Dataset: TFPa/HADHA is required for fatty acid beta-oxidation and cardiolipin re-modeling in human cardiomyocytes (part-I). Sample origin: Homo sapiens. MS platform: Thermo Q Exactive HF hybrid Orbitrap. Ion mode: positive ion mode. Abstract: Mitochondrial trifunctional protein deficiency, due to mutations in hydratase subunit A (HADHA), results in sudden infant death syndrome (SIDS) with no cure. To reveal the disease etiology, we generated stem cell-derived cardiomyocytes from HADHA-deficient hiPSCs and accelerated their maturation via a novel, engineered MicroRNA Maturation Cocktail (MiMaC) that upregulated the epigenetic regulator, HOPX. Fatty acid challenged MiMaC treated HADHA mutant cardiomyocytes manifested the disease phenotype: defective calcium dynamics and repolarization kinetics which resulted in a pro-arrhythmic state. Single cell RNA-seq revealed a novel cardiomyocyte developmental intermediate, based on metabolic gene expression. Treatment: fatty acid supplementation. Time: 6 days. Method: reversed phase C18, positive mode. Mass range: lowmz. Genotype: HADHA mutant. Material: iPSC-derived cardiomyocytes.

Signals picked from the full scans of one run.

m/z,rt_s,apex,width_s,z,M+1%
352.8973,696,1.6e5,13,-,-
374.7350,696,1.4e5,2,-,-
278.8936,696,1.0e5,16,-,-
284.9101,696,5.9e4,2,-,-
130.1545,696,2.4e5,10,-,-
297.2902,696,1.4e5,5,-,-
437.3455,696,1.2e5,6,-,-
362.9265,696,6.7e4,8,-,-
190.0499,697,1.9e5,3,-,-
214.0332,697,1.8e5,7,-,-
151.0304,697,1.2e5,3,-,-
122.0965,697,6.2e4,7,-,-
432.6935,697,5.0e4,5,-,-
745.6257,697,2.0e5,4,-,-
213.2290,697,1.7e5,3,-,-
243.0194,697,1.3e5,4,-,-
157.1699,697,7.2e4,5,-,-
276.1981,697,6.6e4,4,-,-
128.9535,698,5.8e4,7,-,-
294.9391,698,5.1e4,6,-,-
258.1499,698,1.3e5,5,-,-
371.1623,698,5.2e4,5,-,-
165.9256,698,5.2e4,10,-,-
341.7981,699,6.5e4,4,-,-
410.8560,699,6.2e4,7,-,-
266.8495,699,1.4e5,16,-,-
353.9859,699,6.8e4,3,-,-
198.8623,700,2.1e5,10,-,-
314.7793,700,1.8e5,8,-,-
258.8179,700,1.6e5,4,-,-
218.1517,700,6.3e4,4,-,-
151.0964,700,6.1e4,6,-,-
533.4429,700,1.2e5,7,-,-
764.5735,700,7.6e4,3,-,-
140.1434,700,6.6e4,3,-,-
196.1801,701,2.1e5,6,-,-
362.0175,701,1.5e5,8,-,-
204.9538,701,1.3e5,9,-,-
184.1444,701,1.2e5,7,-,-
136.0871,701,6.6e4,5,-,-
